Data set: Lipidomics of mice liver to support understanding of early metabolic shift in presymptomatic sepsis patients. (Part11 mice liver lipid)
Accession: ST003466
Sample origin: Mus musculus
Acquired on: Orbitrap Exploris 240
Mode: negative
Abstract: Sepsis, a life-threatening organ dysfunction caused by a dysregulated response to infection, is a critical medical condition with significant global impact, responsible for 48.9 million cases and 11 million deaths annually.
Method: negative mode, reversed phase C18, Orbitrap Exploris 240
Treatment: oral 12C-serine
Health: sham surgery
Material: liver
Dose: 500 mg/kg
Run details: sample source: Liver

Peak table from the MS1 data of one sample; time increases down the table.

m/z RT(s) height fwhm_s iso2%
221.842 32 5.7e5 3 -
207.837 32 4.5e5 3 -
711.220 32 4.1e5 2 -
665.214 32 2.8e5 3 -
492.109 32 1.4e5 2 -
549.167 33 6.2e5 3 -
539.138 33 6.0e5 2 -
377.086 33 3.4e5 2 -
503.162 33 2.6e5 3 -
269.932 33 1.6e5 2 -
219.950 33 1.6e5 3 -
230.843 33 1.5e5 2 -
617.155 33 1.3e5 3 -
341.109 33 1.3e5 3 -
243.062 34 1.5e5 2 -
267.074 34 1.4e5 3 -
394.892 35 2.6e5 6 -
248.960 35 2.5e5 5 -
264.934 35 2.2e5 3 -
378.918 35 1.9e5 7 -
410.866 35 1.8e5 3 -
326.905 35 1.7e5 5 -
332.922 35 1.3e5 3 -
258.917 35 1.2e5 5 -
226.966 35 2.6e5 7 -
310.931 35 2.1e5 26 -
294.954 35 1.5e5 5 -
282.989 36 2.8e5 3 -
524.849 36 1.3e5 7 -
456.862 37 1.7e5 7 -
204.974 37 1.6e5 9 -
328.995 37 4.4e5 3 -
253.051 37 2.1e5 3 -
269.046 38 2.1e5 3 -
272.959 38 1.3e5 12 33
329.927 39 2.7e5 3 33
342.992 39 1.8e5 4 -
225.025 39 1.5e5 3 -
225.008 39 1.4e5 4 -
282.009 39 5.4e5 4 -
283.006 39 3.9e5 3 -
299.934 39 3.5e5 3 -
289.906 39 2.0e5 3 -
330.992 39 2.0e5 4 -
224.027 39 1.8e5 3 -
375.932 39 1.7e5 4 -
365.904 39 1.7e5 4 -
309.963 39 1.6e5 3 -
325.017 39 1.6e5 3 -
367.900 39 1.5e5 3 -
291.903 39 1.5e5 3 -
247.963 39 1.5e5 3 -
301.931 39 1.3e5 4 -
319.080 41 2.5e5 3 -
533.312 41 4.0e5 6 7
490.993 41 2.0e5 4 -
403.946 42 6.8e5 3 43
413.974 42 2.5e5 5 -
300.963 43 3.4e5 3 -
302.961 43 2.3e5 3 -
323.969 43 1.6e5 3 -
299.044 43 1.5e5 5 -
499.306 43 2.1e5 3 -
420.250 44 3.3e5 3 -
374.244 44 2.9e5 3 -
424.911 44 1.2e5 16 -
288.936 45 6.6e5 24 -
240.059 45 5.0e5 3 -
529.166 45 3.0e5 3 -
298.047 45 2.7e5 5 -
538.061 45 2.4e5 3 -
315.058 45 2.3e5 3 -
418.894 45 2.1e5 20 -
297.107 45 2.0e5 3 -
381.986 45 1.8e5 4 -
384.949 45 1.6e5 3 -
494.245 45 1.6e5 5 -
397.945 45 1.5e5 3 -
381.950 45 1.5e5 3 -
351.034 45 1.4e5 4 -
377.947 45 1.4e5 5 -
554.869 45 1.4e5 14 -
310.870 45 1.3e5 22 -
486.882 45 1.3e5 25 -
654.807 45 1.3e5 15 -
356.924 45 1.3e5 14 -
224.027 45 1.2e6 3 -
225.025 45 8.7e5 4 -
399.035 45 7.8e5 5 -
327.034 45 7.5e5 5 64
203.087 45 5.2e5 4 -
241.056 45 3.9e5 3 -
433.964 45 3.7e5 3 -
502.859 45 3.2e5 25 -
338.984 45 2.9e5 3 -
570.846 45 2.7e5 22 -
608.036 45 2.5e5 4 -
226.007 45 2.5e5 5 -
227.004 45 2.4e5 3 -
456.991 45 2.1e5 3 -
339.056 45 2.1e5 3 -
203.074 45 2.0e5 4 -
576.037 45 1.8e5 3 -
530.042 45 1.8e5 3 -
400.944 45 1.5e5 3 -
375.024 45 1.4e5 4 -
616.840 45 1.2e5 8 -
423.935 46 5.0e5 5 39
371.041 46 4.3e5 5 14
398.038 46 2.6e5 4 -
501.322 46 2.4e5 3 -
201.071 46 2.0e5 5 -
449.951 46 2.0e5 5 -
447.058 46 1.7e5 5 -
369.080 46 1.4e5 5 -
370.044 46 1.3e5 5 -
363.924 47 1.1e6 6 76
414.995 47 2.9e5 3 -
371.957 47 2.5e5 5 -
423.016 47 2.5e5 5 -
396.959 47 2.3e5 5 -
265.148 47 2.0e5 3 -
444.988 47 1.9e5 4 -
368.006 47 1.4e5 5 -
328.956 47 1.4e5 4 -
386.931 47 1.3e5 5 -
371.065 47 3.0e5 5 -
367.918 47 1.5e5 5 -
549.090 49 4.8e5 3 -
578.044 49 3.7e5 2 -
579.045 49 2.5e5 2 -
568.015 49 2.3e5 3 -
469.021 49 2.2e5 3 -
499.306 49 2.1e5 3 -
414.011 49 1.5e5 3 -
409.930 49 6.8e5 3 -
451.016 49 6.1e5 3 20
415.086 49 5.0e5 3 -
419.959 49 4.3e5 3 37
411.927 49 4.3e5 3 28
614.020 49 3.9e5 3 -
399.901 49 2.9e5 3 92
417.046 49 2.4e5 3 -
285.065 49 1.6e5 3 -
367.988 49 1.6e5 3 -
445.041 49 1.6e5 3 -
232.764 49 1.4e5 13 -
565.012 49 1.4e5 9 -
632.816 50 1.3e5 22 -
666.059 50 1.1e6 4 17
414.995 50 6.2e5 3 -
477.964 50 3.5e5 6 50
568.268 50 1.6e5 3 -
325.996 50 1.5e5 3 -
487.993 50 1.5e5 8 -
461.001 51 6.5e5 3 -
535.019 51 2.6e5 3 -
619.289 52 1.9e5 3 -
299.026 53 8.3e5 4 -
479.030 53 7.3e5 3 22
651.122 53 4.8e5 3 -
473.054 53 4.8e5 3 20
401.052 53 4.3e5 3 75
497.035 53 4.2e5 4 -
470.978 53 3.8e5 4 -
311.169 53 3.1e5 7 -
442.025 53 2.4e5 4 -
433.042 53 2.4e5 4 -
638.833 53 1.9e5 21 -
508.876 53 1.9e5 18 -
698.128 53 1.8e5 3 -
300.026 53 1.7e5 5 -
472.057 53 1.4e5 3 -
421.226 53 1.3e5 5 -
508.983 53 1.3e5 3 -
313.078 53 8.3e5 3 -
396.001 53 7.0e5 3 17
297.047 53 5.5e5 3 16
497.954 53 3.7e5 3 52
652.123 53 3.5e5 3 -
445.059 53 3.5e5 3 -
441.937 53 3.4e5 4 -
388.155 53 3.2e5 3 -
451.966 53 2.5e5 3 -
460.950 53 2.4e5 4 -
445.976 53 2.2e5 4 -
507.983 53 2.2e5 3 -
462.947 53 1.4e5 3 -
321.904 54 1.6e5 41 -
209.013 55 6.8e5 3 -
433.956 55 3.8e5 3 -
423.928 55 2.1e5 3 -
435.951 55 1.9e5 5 -
443.985 55 1.6e5 3 -
425.925 55 1.4e5 3 -
564.829 55 1.3e5 13 -
562.315 56 3.5e5 5 -
221.842 57 1.6e5 9 -
483.311 58 1.8e5 4 -
223.028 58 1.1e6 5 -
